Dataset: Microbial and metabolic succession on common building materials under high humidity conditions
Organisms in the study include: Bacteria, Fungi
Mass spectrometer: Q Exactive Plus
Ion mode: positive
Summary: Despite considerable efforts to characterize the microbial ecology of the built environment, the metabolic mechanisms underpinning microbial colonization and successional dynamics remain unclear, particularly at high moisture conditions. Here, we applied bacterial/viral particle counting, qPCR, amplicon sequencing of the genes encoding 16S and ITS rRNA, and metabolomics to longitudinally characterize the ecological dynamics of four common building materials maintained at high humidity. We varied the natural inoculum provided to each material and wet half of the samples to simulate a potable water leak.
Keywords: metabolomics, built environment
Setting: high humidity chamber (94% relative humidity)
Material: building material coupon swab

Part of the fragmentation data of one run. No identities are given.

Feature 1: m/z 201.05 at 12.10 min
(55.0556 9)
(57.0350 11)
(57.0714 38)
(61.9797 8)
(67.0558 87)
(69.0714 34)
(72.8817 9)
(79.0561 14)
(80.8769 10)
(81.0716 22)
(83.0508 9)
(88.0774 45)
(91.0552 9)
(93.0714 10)
(95.0872 45)
(98.9861 50)
(99.0825 8)
(102.0931 11)
(107.0870 9)
(109.0602 9)
(109.1031 100)
(111.9307 9)
(119.0871 12)
(121.1033 9)
(123.1180 10)
(155.1087 20)
(189.1051 10)
(189.2209 10)

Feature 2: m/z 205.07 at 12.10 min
(57.0713 21)
(65.0401 5)
(67.0558 5)
(79.8992 3)
(80.9950 4)
(81.0716 31)
(89.9740 5)
(113.8758 5)
(121.0300 6)
(123.1188 5)
(149.0252 100)
(150.0285 5)

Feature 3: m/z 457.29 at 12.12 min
(57.0349 8)
(69.0351 28)
(70.9425 4)
(71.0509 9)
(74.0980 9)
(81.0352 45)
(89.9770 8)
(98.9860 29)
(99.0456 9)
(103.0176 5)
(117.0567 7)
(144.1090 5)
(172.0889 41)
(198.0691 7)
(200.0861 5)
(216.0792 13)
(224.1217 7)
(243.0900 100)
(341.1292 9)
(359.1385 32)
(396.1016 8)
(439.1057 44)
(455.5121 8)

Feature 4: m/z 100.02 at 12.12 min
(55.0558 100)
(58.0667 6)
(59.0505 14)
(69.0349 12)
(71.0507 9)
(72.8809 6)
(79.0559 6)
(81.0715 38)
(83.0508 39)
(83.0872 69)

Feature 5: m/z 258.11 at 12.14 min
(55.0558 6)
(57.0714 11)
(67.0559 54)
(69.0715 9)
(76.0409 33)
(79.0560 23)
(81.0717 46)
(85.0664 6)
(86.0981 26)
(91.0558 48)
(93.0716 30)
(95.0874 40)
(97.0665 7)
(104.1087 100)
(105.0717 27)
(107.0875 23)
(109.1030 11)
(119.0875 36)
(121.1031 13)
(123.0829 7)
(125.0018 23)
(129.0718 8)
(131.0877 9)
(137.0984 11)
(147.0828 7)
(149.0986 7)
(151.1134 6)
(258.1127 13)

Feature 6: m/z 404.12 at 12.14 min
(69.0351 5)
(72.8776 7)
(74.0980 8)
(89.9748 5)
(97.0301 100)
(113.9651 5)
(135.0828 7)
(149.0468 86)
(150.0472 34)
(151.0261 69)
(151.0438 22)
(152.0262 22)
(167.0583 7)
(167.0720 8)
(169.0375 9)
(175.8630 5)
(360.2429 25)
(361.2444 42)
(362.2444 6)
(363.8904 6)

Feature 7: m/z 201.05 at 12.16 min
(55.0556 13)
(57.0714 14)
(65.0400 8)
(67.0558 100)
(69.0714 9)
(72.8786 9)
(73.9934 8)
(79.0560 10)
(81.0190 7)
(81.0717 18)
(88.0772 36)
(89.9746 13)
(91.0559 17)
(93.0717 9)
(95.0873 36)
(98.9859 39)
(102.0929 7)
(109.1030 82)
(113.8759 10)
(119.0876 14)
(121.1024 11)
(155.1084 44)
(165.9727 9)
(167.1097 8)
(178.9757 9)

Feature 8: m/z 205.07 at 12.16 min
(57.0714 24)
(67.0558 7)
(81.0715 33)
(85.0302 6)
(95.0872 5)
(96.8614 4)
(105.0716 5)
(121.0307 7)
(123.1191 9)
(149.0251 100)
(195.1012 5)

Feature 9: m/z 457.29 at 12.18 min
(57.0350 6)
(60.9916 5)
(69.0350 37)
(71.0507 10)
(74.0980 11)
(77.9838 6)
(78.0098 5)
(81.0353 48)
(98.9859 35)
(99.0457 15)
(113.8736 6)
(117.0572 9)
(120.0281 5)
(159.0945 6)
(172.0891 42)
(197.0966 7)
(198.0690 10)
(214.0756 6)
(216.0798 27)
(219.0807 6)
(231.7750 6)
(243.0903 100)
(341.1282 8)
(359.1394 37)
(439.1066 74)
(455.5008 8)

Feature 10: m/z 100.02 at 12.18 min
(53.0401 8)
(55.0558 100)
(58.0666 11)
(59.0506 10)
(69.0349 20)
(71.0507 28)
(79.0559 10)
(81.0715 46)
(83.0510 48)
(83.0873 80)
(89.9766 7)

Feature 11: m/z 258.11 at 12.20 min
(55.0557 10)
(57.0713 9)
(67.0559 45)
(69.0714 9)
(71.0508 7)
(75.0278 8)
(76.0410 38)
(79.0561 34)
(81.0715 38)
(83.0507 8)
(83.0873 9)
(86.0983 19)
(91.0560 33)
(93.0716 30)
(95.0506 7)
(95.0872 41)
(104.1088 100)
(105.0718 24)
(107.0873 19)
(109.1032 21)
(119.0873 55)
(120.0909 8)
(121.1033 19)
(125.0019 17)
(131.0875 9)
(133.1034 7)
(137.0979 22)
(258.1128 18)

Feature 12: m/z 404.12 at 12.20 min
(67.0560 5)
(69.0352 5)
(72.8805 4)
(74.0982 10)
(79.0560 6)
(88.8651 3)
(89.9760 5)
(97.0303 100)
(113.8745 5)
(149.0470 81)
(150.0467 30)
(151.0265 46)
(151.0435 23)
(152.0262 8)
(153.0240 6)
(167.0586 6)
(167.0723 8)
(169.0378 5)
(181.0516 6)
(190.8400 4)
(339.8703 5)
(360.2424 36)
(361.2428 33)
(362.2421 6)
(369.3639 5)

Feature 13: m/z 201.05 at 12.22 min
(55.0558 19)
(57.0714 18)
(67.0559 100)
(68.0592 11)
(69.0715 23)
(71.0868 11)
(74.0615 11)
(81.0715 59)
(83.0872 18)
(88.0775 28)
(89.9757 11)
(91.0564 17)
(93.0720 11)
(94.0752 11)
(95.0874 54)
(98.9859 55)
(107.0875 14)
(108.0460 11)
(109.1032 88)
(113.8749 19)
(119.0873 21)
(127.0171 14)
(155.1089 57)

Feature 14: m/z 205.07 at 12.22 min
(50.0455 3)
(57.0715 12)
(67.0559 10)
(81.0717 25)
(81.0930 5)
(89.9774 4)
(97.0673 5)
(121.0301 9)
(144.9902 6)
(145.1035 8)
(149.0252 100)

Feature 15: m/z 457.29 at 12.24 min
(57.0351 9)
(69.0350 30)
(70.0669 6)
(71.0506 7)
(74.0981 17)
(76.8927 6)
(81.0352 50)
(89.9766 7)
(98.9860 33)
(99.0458 14)
(133.1026 7)
(147.0822 7)
(172.0890 46)
(216.0802 34)
(224.0288 7)
(243.0898 100)
(334.1675 33)
(359.1363 32)
(360.1425 12)
(396.0962 9)
(439.1049 69)

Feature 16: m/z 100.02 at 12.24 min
(53.0400 6)
(55.0558 100)
(58.0665 11)
(59.0506 12)
(71.0507 15)
(79.0559 11)
(81.0714 57)
(83.0508 52)
(83.0873 86)
(89.9742 7)

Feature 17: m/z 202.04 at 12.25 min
(55.0557 27)
(57.0713 10)
(67.0559 100)
(68.9987 10)
(69.0714 20)
(79.0558 23)
(81.0716 62)
(83.0873 11)
(85.0665 10)
(91.0559 24)
(93.0716 23)
(95.0871 38)
(98.9860 32)
(105.0717 25)
(107.0875 27)
(109.1029 79)
(115.0410 25)
(117.0719 10)
(119.0874 25)
(121.1031 43)
(129.0716 10)
(131.0877 12)
(133.0516 22)
(144.0828 76)
(155.1084 33)
(157.0520 34)
(159.1189 10)
(167.1085 16)

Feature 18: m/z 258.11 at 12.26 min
(55.0557 11)
(56.0441 5)
(57.0715 6)
(67.0558 34)
(75.0276 7)
(76.0408 11)
(79.0559 15)
(81.0715 34)
(86.0982 11)
(89.9756 7)
(91.0559 29)
(93.0716 28)
(95.0872 37)
(104.1088 100)
(107.0871 16)
(109.1026 10)
(113.8754 8)
(119.0874 47)
(121.1027 12)
(121.9883 7)
(125.0015 16)
(131.0875 11)
(133.1031 10)
(137.0980 15)
(175.1134 8)
(184.0754 8)
(199.9875 7)
(258.1134 12)

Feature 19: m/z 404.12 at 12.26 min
(74.0979 12)
(75.9830 4)
(79.0556 8)
(89.9795 6)
(97.0301 100)
(113.8799 6)
(149.0467 81)
(150.0482 11)
(151.0261 56)
(152.0258 9)
(167.0582 8)
(167.0728 6)
(321.0608 6)
(360.2420 31)
(361.2440 42)
(362.2443 6)

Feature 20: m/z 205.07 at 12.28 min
(57.0712 23)
(57.0875 3)
(64.0875 4)
(65.0399 5)
(67.0559 16)
(75.0792 4)
(79.0557 8)
(81.0716 38)
(85.0299 5)
(93.0716 8)
(105.0715 8)
(112.8985 4)
(119.0874 7)
(121.0303 6)
(123.1188 7)
(131.0875 6)
(149.0251 100)

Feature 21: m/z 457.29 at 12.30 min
(53.0400 6)
(56.9661 7)
(69.0350 39)
(70.0665 9)
(71.0507 12)
(72.8816 6)
(73.0299 7)
(74.0980 28)
(81.0351 55)
(94.9231 6)
(95.0872 30)
(98.9859 52)
(99.0459 15)
(113.8746 10)
(126.9456 7)
(145.9745 7)
(147.0827 14)
(172.0893 46)
(216.0789 37)
(233.1206 10)
(243.0898 100)
(274.3435 7)
(334.1665 89)
(359.1376 55)
(439.1053 80)

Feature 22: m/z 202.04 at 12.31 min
(55.0556 34)
(67.0559 93)
(68.9986 21)
(69.0714 22)
(79.0558 27)
(81.0716 52)
(83.0507 9)
(83.0872 13)
(91.0560 28)
(93.0716 28)
(95.0873 54)
(98.9859 41)
(105.0717 27)
(107.0872 23)
(109.1030 77)
(115.0408 28)
(119.0874 28)
(121.1031 32)
(129.0204 9)
(129.0718 12)
(133.0516 12)
(139.1136 9)
(144.0827 100)
(145.1030 11)
(155.1085 37)
(157.0517 29)
(159.1189 21)
(167.1089 11)

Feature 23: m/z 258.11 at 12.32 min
(55.0558 10)
(57.0714 10)
(60.0821 9)
(67.0559 47)
(69.0717 8)
(75.0278 12)
(76.0410 27)
(79.0560 28)
(81.0715 42)
(83.0510 11)
(86.0981 12)
(91.0560 42)
(93.0716 30)
(95.0508 7)
(95.0871 54)
(104.1087 100)
(107.0874 67)
(109.1031 17)
(113.8775 7)
(119.0878 43)
(121.1032 11)
(125.0020 13)
(131.0877 12)
(137.0981 26)
(149.0983 8)
(167.1091 46)
(208.9930 8)
(258.1116 8)

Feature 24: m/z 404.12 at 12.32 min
(69.0352 4)
(72.8809 5)
(74.0980 11)
(80.9375 5)
(81.0717 5)
(97.0303 58)
(149.0470 100)
(150.0464 32)
(151.0264 53)
(151.0435 9)
(152.0263 17)
(167.0584 7)
(167.0718 6)
(169.0370 9)
(360.2411 28)
(361.2455 21)
(362.2390 9)

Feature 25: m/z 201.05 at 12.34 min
(55.0557 19)
(57.0713 29)
(67.0558 100)
(69.0714 17)
(71.0509 10)
(72.8804 17)
(79.0558 12)
(81.0714 67)
(88.0775 19)
(89.1176 13)
(89.9773 15)
(93.0714 12)
(95.0871 55)
(98.9857 29)
(102.0930 18)
(108.0462 15)
(109.1029 70)
(113.8966 12)
(119.0873 15)
(123.0824 15)
(126.0462 11)
(155.1087 25)

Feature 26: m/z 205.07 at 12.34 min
(57.0714 23)
(67.0558 11)
(69.9641 4)
(75.0922 4)
(81.0715 26)
(91.0019 5)
(93.0717 5)
(95.0872 8)
(105.0715 6)
(121.0297 10)
(123.1186 7)
(149.0252 100)

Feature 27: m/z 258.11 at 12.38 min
(55.0558 13)
(57.0714 12)
(67.0558 46)
(69.0716 16)
(75.0277 7)
(76.0410 11)
(79.0559 41)
(81.0716 39)
(85.0299 7)
(86.0981 25)
(91.0561 43)
(93.0718 48)
(95.0874 42)
(104.1088 90)
(105.0718 16)
(107.0510 8)
(107.0874 100)
(109.1031 15)
(119.0875 40)
(121.1033 27)
(125.0020 13)
(131.0880 9)
(133.1035 9)
(137.0983 11)
(149.0987 11)
(167.1089 56)
(184.0750 9)
(235.7337 8)

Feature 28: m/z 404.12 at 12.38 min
(57.0714 4)
(69.0349 4)
(70.0666 5)
(74.0978 20)
(89.9774 5)
(91.0557 6)
(97.0301 92)
(107.0508 6)
(107.0872 7)
(109.0670 4)
(113.8791 5)
(125.0985 4)
(149.0466 100)
(150.0473 27)
(151.0260 52)
(151.0434 22)
(152.0258 8)
(153.0235 5)
(167.0577 6)
(167.0726 7)
(169.0378 6)
(212.8074 5)
(293.2226 4)
(360.2399 16)
(361.2439 28)
(362.2403 8)

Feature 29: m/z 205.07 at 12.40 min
(57.0713 14)
(67.0557 8)
(72.8803 6)
(77.0739 5)
(81.0714 22)
(85.0299 8)
(95.0870 5)
(103.0126 5)
(113.8745 8)
(117.0716 9)
(121.0305 7)
(129.0779 7)
(145.1037 8)
(149.0251 100)
(150.0294 7)
(183.2182 6)
(187.1519 6)
(190.1270 7)

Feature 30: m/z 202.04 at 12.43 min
(55.0558 35)
(67.0558 100)
(68.9988 13)
(69.0714 29)
(79.0560 28)
(81.0716 83)
(91.0560 50)
(93.0718 30)
(95.0872 70)
(98.9860 63)
(105.0719 34)
(107.0872 30)
(109.1028 76)
(115.0409 35)
(117.0720 28)
(119.0875 29)
(121.1034 42)
(123.0822 14)
(123.1187 12)
(129.0200 17)
(131.0873 15)
(133.0514 31)
(144.0829 67)
(145.1034 36)
(155.1088 33)
(157.0518 33)
(159.1195 31)
(167.1094 12)

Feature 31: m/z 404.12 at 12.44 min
(69.0352 3)
(72.8798 3)
(74.0982 17)
(79.9898 3)
(81.0718 3)
(89.9788 4)
(91.0559 6)
(97.0303 67)
(102.0648 5)
(107.0875 4)
(119.0874 4)
(131.8527 3)
(149.0471 100)
(150.0474 27)
(151.0260 43)
(151.0440 17)
(152.0256 7)
(153.0230 6)
(167.0585 7)
(167.0726 4)
(169.0368 4)
(179.0183 3)
(251.2953 4)
(360.2423 20)
(361.2435 40)
(362.2427 17)

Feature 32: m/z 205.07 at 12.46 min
(57.0713 13)
(72.8801 9)
(81.0716 13)
(89.9752 8)
(96.9395 6)
(113.8742 7)
(121.0306 13)
(145.0674 12)
(149.0253 100)

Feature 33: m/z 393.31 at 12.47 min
(55.0194 5)
(67.0558 5)
(72.8814 6)
(74.0982 28)
(80.9313 6)
(94.0669 13)
(97.8764 6)
(108.0464 6)
(113.8764 7)
(119.0870 6)
(137.0618 32)
(141.0722 10)
(149.0255 26)
(150.0292 8)
(151.0409 7)
(153.0569 7)
(168.0820 6)
(168.8815 5)
(169.0670 94)
(175.0062 7)
(194.0992 23)
(224.1098 40)
(270.1149 100)
(271.1186 10)
(370.8285 6)

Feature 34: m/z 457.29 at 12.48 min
(57.0348 9)
(61.9358 7)
(69.0351 14)
(70.0666 9)
(74.0981 34)
(81.0351 34)
(95.0874 16)
(98.9858 30)
(99.0458 7)
(147.0823 16)
(159.0938 11)
(172.0890 17)
(174.1818 8)
(216.0796 9)
(233.1209 16)
(243.0898 74)
(274.7024 8)
(334.1678 100)
(335.1683 12)
(359.1389 31)
(385.2076 40)
(402.4767 8)
(439.1064 31)

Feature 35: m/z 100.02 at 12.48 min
(53.0401 6)
(55.0194 4)
(55.0558 100)
(58.0303 4)
(58.0666 14)
(59.0505 9)
(69.0350 15)
(71.0507 9)
(79.0558 8)
(81.0716 31)
(83.0509 41)
(83.0872 69)
(89.9744 4)

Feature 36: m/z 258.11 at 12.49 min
(55.0557 10)
(67.0558 40)
(69.0714 11)
(75.0277 8)
(76.0407 11)
(79.0559 36)
(81.0714 28)
(86.0979 11)
(91.0559 37)
(93.0717 31)
(95.0872 52)
(97.0663 7)
(104.1087 100)
(105.0716 9)
(107.0874 83)
(109.1031 11)
(119.0874 41)
(121.1032 13)
(125.0016 13)
(131.0872 12)
(133.1028 11)
(135.1187 8)
(137.0981 22)
(145.1041 8)
(149.0480 7)
(149.0985 10)
(161.1354 8)
(167.1090 62)

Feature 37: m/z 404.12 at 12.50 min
(67.0561 5)
(72.0460 51)
(72.8807 5)
(74.0981 24)
(79.0558 6)
(89.9765 5)
(91.0561 34)
(96.0463 8)
(97.0301 57)
(105.0717 6)
(113.8776 5)
(114.0566 34)
(149.0467 100)
(150.0466 33)
(151.0259 50)
(151.0435 20)
(152.0270 8)
(156.0684 5)
(161.0621 6)
(167.0581 8)
(167.0727 6)
(169.0368 6)
(172.9321 5)
(274.1095 35)
(360.2415 39)
(361.2435 32)
(361.9412 5)
(362.2408 18)

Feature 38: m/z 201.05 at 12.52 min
(53.0035 11)
(55.0556 20)
(57.0713 54)
(59.9980 9)
(67.0558 100)
(69.0714 28)
(71.0508 13)
(74.0614 13)
(79.0559 21)
(81.0718 86)
(83.0507 15)
(83.0867 11)
(85.1157 11)
(88.0777 98)
(89.9770 14)
(93.0715 18)
(95.0510 10)
(95.0872 77)
(98.9858 75)
(102.0934 19)
(105.0717 14)
(107.0875 18)
(108.0461 17)
(109.1029 51)
(123.1189 24)
(145.1029 20)
(159.8241 11)

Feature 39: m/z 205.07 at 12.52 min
(57.0714 12)
(72.8825 6)
(81.0715 8)
(85.0302 7)
(98.0328 6)
(113.8772 9)
(119.1392 7)
(121.0304 8)
(145.0668 36)
(149.0252 100)
(161.9928 8)

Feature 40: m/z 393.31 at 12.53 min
(67.0558 5)
(70.0666 4)
(74.0981 22)
(75.0279 4)
(79.0558 4)
(81.0713 5)
(89.9752 5)
(91.0560 4)
(94.0668 5)
(95.0515 3)
(123.0823 4)
(137.0615 100)
(138.0650 7)
(141.0716 6)
(149.0255 19)
(150.0288 7)
(153.0572 4)
(168.0835 12)
(169.0669 57)
(175.0775 5)
(189.0942 5)
(194.0989 18)
(224.1095 37)
(233.0836 15)
(270.1150 99)
(271.1194 6)
(311.1294 4)
(329.1424 6)

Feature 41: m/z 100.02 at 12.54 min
(53.0401 6)
(55.0193 5)
(55.0558 100)
(57.0714 4)
(58.0304 4)
(58.0668 23)
(59.0507 16)
(60.0701 3)
(69.0350 21)
(71.0507 18)
(72.8797 4)
(73.0299 3)
(79.0558 12)
(81.0715 43)
(82.0748 6)
(83.0508 64)
(83.0873 77)

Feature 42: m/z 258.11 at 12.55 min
(55.0557 9)
(57.0714 13)
(67.0558 50)
(69.0353 8)
(69.0714 15)
(75.0279 11)
(76.0411 12)
(79.0559 15)
(81.0352 7)
(81.0715 34)
(85.0301 7)
(86.0983 19)
(91.0560 40)
(93.0716 52)
(95.0874 58)
(104.1087 100)
(105.0719 9)
(107.0873 76)
(109.1030 13)
(119.0875 42)
(121.1032 15)
(125.0019 16)
(131.0877 18)
(137.0989 16)
(155.0869 10)
(167.1088 39)
(169.1039 10)
(258.1140 12)

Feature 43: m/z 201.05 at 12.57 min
(55.0557 21)
(57.0714 21)
(67.0557 71)
(69.0714 25)
(69.0923 10)
(71.0508 13)
(72.8784 12)
(74.0617 16)
(75.0273 13)
(79.0559 15)
(81.0716 47)
(83.0870 17)
(88.0775 100)
(91.0558 16)
(93.0715 11)
(95.0872 69)
(97.0659 11)
(98.9860 53)
(102.0931 25)
(107.0873 11)
(109.1031 60)
(111.0457 14)
(119.0884 18)
(123.1189 14)
(137.0980 13)
(155.1080 12)
(159.1187 15)
(185.1552 12)

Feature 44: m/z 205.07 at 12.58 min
(54.0735 3)
(55.0559 3)
(57.0713 27)
(64.0429 4)
(64.9286 4)
(65.0402 4)
(67.0560 6)
(81.0717 8)
(85.0298 5)
(89.9713 5)
(91.0560 5)
(95.0870 4)
(105.0716 4)
(113.8737 5)
(115.0560 8)
(117.0718 17)
(121.0300 8)
(121.0409 4)
(145.0672 18)
(145.1036 6)
(149.0251 100)
(170.1921 5)

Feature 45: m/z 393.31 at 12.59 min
(122.0383 6)
(129.0713 8)
(137.0615 100)
(138.0649 10)
(149.0618 3)
(157.0675 4)
(169.0671 6)
(174.0697 6)
(175.0775 7)
(189.0928 11)
(224.1104 4)
(233.0829 14)
(270.1151 10)
(311.1308 7)
(329.1399 5)
(357.1366 4)

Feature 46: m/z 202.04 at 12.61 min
(55.0558 91)
(67.0559 43)
(69.0351 14)
(69.0716 30)
(79.0559 51)
(81.0716 41)
(83.0508 8)
(83.0872 35)
(91.0560 20)
(93.0717 24)
(95.0874 28)
(97.1029 100)
(98.9860 18)
(105.0717 22)
(107.0872 57)
(109.1030 7)
(115.0410 12)
(119.0875 13)
(125.0979 100)
(129.0719 13)
(133.0514 11)
(135.0824 19)
(143.0878 8)
(145.1033 13)
(153.0931 18)
(157.0523 12)
(159.1190 8)
(185.1187 23)

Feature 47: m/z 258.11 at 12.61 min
(55.0557 6)
(60.0823 12)
(67.0559 48)
(69.0715 18)
(76.0410 15)
(79.0559 28)
(81.0352 14)
(81.0717 41)
(86.0981 16)
(91.0560 42)
(93.0715 36)
(95.0873 53)
(104.1088 100)
(105.0718 19)
(107.0873 54)
(109.1027 27)
(119.0873 35)
(121.1031 20)
(125.0019 19)
(129.0719 7)
(131.0876 18)
(137.0978 28)
(149.0470 7)
(157.1034 7)
(167.1088 35)
(179.1452 7)
(184.0752 7)
(258.1127 21)

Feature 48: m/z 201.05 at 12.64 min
(55.0557 40)
(57.0714 41)
(67.0560 92)
(69.0716 57)
(71.0508 15)
(72.8811 12)
(74.0617 17)
(75.0277 11)
(79.0559 14)
(81.0716 100)
(88.0776 83)
(91.0559 49)
(93.0718 18)
(95.0874 84)
(98.9861 92)
(102.0932 29)
(105.0717 31)
(107.0876 13)
(108.0465 30)
(109.0665 15)
(109.1030 82)
(119.0876 17)
(121.1031 11)
(123.1189 32)
(137.0986 13)
(145.1032 30)
(155.1086 18)
(173.0622 14)

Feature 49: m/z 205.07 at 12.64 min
(55.0557 30)
(57.0714 9)
(62.9543 5)
(63.0962 5)
(67.0558 8)
(72.8804 7)
(79.0559 6)
(83.0873 8)
(85.0303 7)
(97.1032 31)
(98.1066 6)
(105.0721 7)
(107.0875 9)
(113.8760 7)
(115.0560 7)
(119.0872 5)
(125.0982 26)
(145.0669 9)
(149.0251 100)
(166.8384 6)
(171.1039 29)
(203.0972 7)

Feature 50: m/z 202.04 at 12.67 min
(55.0558 20)
(67.0558 23)
(69.0351 8)
(69.0715 18)
(79.0559 33)
(81.0716 21)
(83.0507 5)
(83.0872 30)
(91.0560 8)
(93.0717 13)
(95.0874 5)
(97.1029 100)
(98.9858 4)
(105.0716 4)
(107.0873 43)
(109.1029 5)
(111.0823 4)
(117.0717 5)
(125.0979 98)
(135.0822 22)
(153.0929 17)
(157.1241 8)
(171.1033 5)
(185.1194 31)

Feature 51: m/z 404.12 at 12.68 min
(68.0511 9)
(72.0461 100)
(74.0981 22)
(91.0560 75)
(96.0463 25)
(97.0302 20)
(105.0352 5)
(114.0568 71)
(140.0362 19)
(149.0468 39)
(150.0473 12)
(151.0264 17)
(151.0435 7)
(152.0271 6)
(156.0676 16)
(158.0473 5)
(161.0619 27)
(167.0581 4)
(169.0371 4)
(203.0732 11)
(230.1197 14)
(232.0998 11)
(273.1274 6)
(274.1102 96)
(292.1212 12)
(360.2397 10)
(361.2426 16)
(362.2422 5)
